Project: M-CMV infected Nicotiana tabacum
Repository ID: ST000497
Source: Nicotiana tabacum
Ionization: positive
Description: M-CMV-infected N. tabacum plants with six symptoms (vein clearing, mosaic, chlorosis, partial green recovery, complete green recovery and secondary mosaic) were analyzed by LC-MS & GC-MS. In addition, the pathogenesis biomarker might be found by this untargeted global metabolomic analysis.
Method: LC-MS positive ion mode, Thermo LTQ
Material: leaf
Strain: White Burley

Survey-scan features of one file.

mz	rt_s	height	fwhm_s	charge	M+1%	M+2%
140.1	217	2.3e4	3	-	-	-
405.2	217	2.2e4	3	-	-	-
409.5	217	2.1e4	2	-	-	-
444.1	217	2.0e4	4	-	-	-
340.3	217	1.7e4	2	-	-	-
226.2	217	1.5e4	6	-	-	-
714.5	217	1.5e4	3	1	40	-
809.5	217	1.4e4	3	-	-	-
615.8	217	1.2e4	3	-	-	-
373.4	217	1.2e4	3	-	-	-
843.6	217	1.1e4	2	-	-	-
430.3	217	1.1e4	5	-	-	-
521.4	217	9.9e3	14	-	-	-
487.4	217	4.2e4	2	1	31	-
297.3	217	2.4e4	2	-	-	-
174.2	217	2.0e4	4	-	-	-
410.4	217	1.6e4	3	-	-	-
260.2	217	1.3e4	3	-	-	-
375.4	217	1.3e4	3	-	-	-
310.3	217	1.3e4	4	-	-	-
699.4	217	1.1e4	3	-	-	-
175.1	217	1.1e4	17	-	-	-
380.3	218	2.3e4	3	-	-	-
357.3	218	1.8e4	2	-	-	-
298.2	218	1.3e4	5	-	-	-
722.7	218	1.1e4	3	-	-	-
700.2	218	2.7e4	2	-	-	-
303.5	218	2.5e4	3	-	-	-
624.3	218	1.1e4	2	-	-	-
225.1	219	3.6e4	2	-	-	-
343.3	219	1.9e4	2	-	-	-
242.1	219	1.2e4	3	-	-	-
327.3	220	2.0e4	2	-	-	-
300.3	220	1.7e4	4	-	-	-
299.2	220	1.8e4	3	-	-	-
839.4	220	4.7e4	2	1	38	-
750.2	220	4.2e4	2	1	34	-
387.9	220	2.2e4	4	-	-	-
755.6	220	1.7e4	2	1	59	-
148.1	220	1.5e4	57	-	-	-
325.3	220	1.5e4	2	-	-	-
861.5	220	1.2e4	7	1	63	-
406.0	221	5.3e4	2	1	21	-
541.4	221	2.1e4	2	-	-	-
208.1	221	1.5e4	3	-	-	-
178.1	221	1.4e4	8	-	-	-
542.3	221	1.2e4	5	-	-	-
485.5	221	1.6e4	2	-	-	-
468.3	221	1.5e4	5	-	-	-
230.2	221	1.5e4	3	-	-	-
461.7	221	1.2e4	5	-	-	-
469.4	221	1.2e4	4	-	-	-
125.0	221	1.1e4	19	-	-	-
846.5	221	1.0e4	3	-	-	-
456.3	221	1.0e4	3	-	-	-
272.0	222	1.8e4	8	-	-	-
378.2	222	1.5e4	2	-	-	-
686.3	222	4.8e4	4	1	47	22
413.4	222	3.0e4	2	-	-	-
379.4	222	2.9e4	2	-	-	-
434.2	222	2.5e4	2	1	38	-
477.5	222	1.7e4	1	-	-	-
472.2	222	1.6e4	3	-	-	-
439.5	222	1.5e4	2	-	-	-
354.3	222	1.3e4	4	-	-	-
708.4	222	1.2e4	3	-	-	-
145.1	223	2.6e4	10	-	-	-
787.4	223	2.5e4	2	1	46	-
162.1	223	2.4e4	10	-	-	-
271.3	223	1.9e4	11	-	-	-
853.3	223	1.3e4	3	-	-	-
440.7	223	1.0e4	2	-	-	-
459.5	223	1.0e4	7	-	-	-
709.4	223	9.9e3	5	-	-	-
405.3	223	1.6e4	2	-	-	-
409.3	223	1.3e4	5	-	-	-
820.7	223	1.1e4	3	-	-	-
711.7	223	1.1e4	5	-	-	-
654.2	223	1.0e4	3	-	-	-
484.3	223	1.0e4	11	-	-	-
215.2	224	1.3e4	15	-	-	-
805.5	224	1.8e4	2	-	-	-
386.5	224	1.7e4	5	-	-	-
781.6	224	1.1e4	3	-	-	-
535.4	224	1.0e4	5	-	-	-
610.3	224	1.0e4	6	-	-	-
94.1	224	1.6e4	59	-	-	-
762.5	224	1.4e4	3	-	-	-
470.2	224	1.4e4	4	-	-	-
609.7	224	1.2e4	3	-	-	-
771.5	224	1.1e4	4	1	63	-
475.4	224	1.0e4	4	-	-	-
521.7	225	5.7e4	3	-	-	-
764.2	225	4.2e4	2	1	22	14
892.0	225	2.7e4	2	1	65	-
517.2	225	2.1e4	2	-	-	-
757.9	225	2.0e4	2	-	-	-
277.2	225	1.6e4	3	-	-	-
473.3	225	1.5e4	3	-	-	-
546.3	225	1.5e4	2	-	-	-
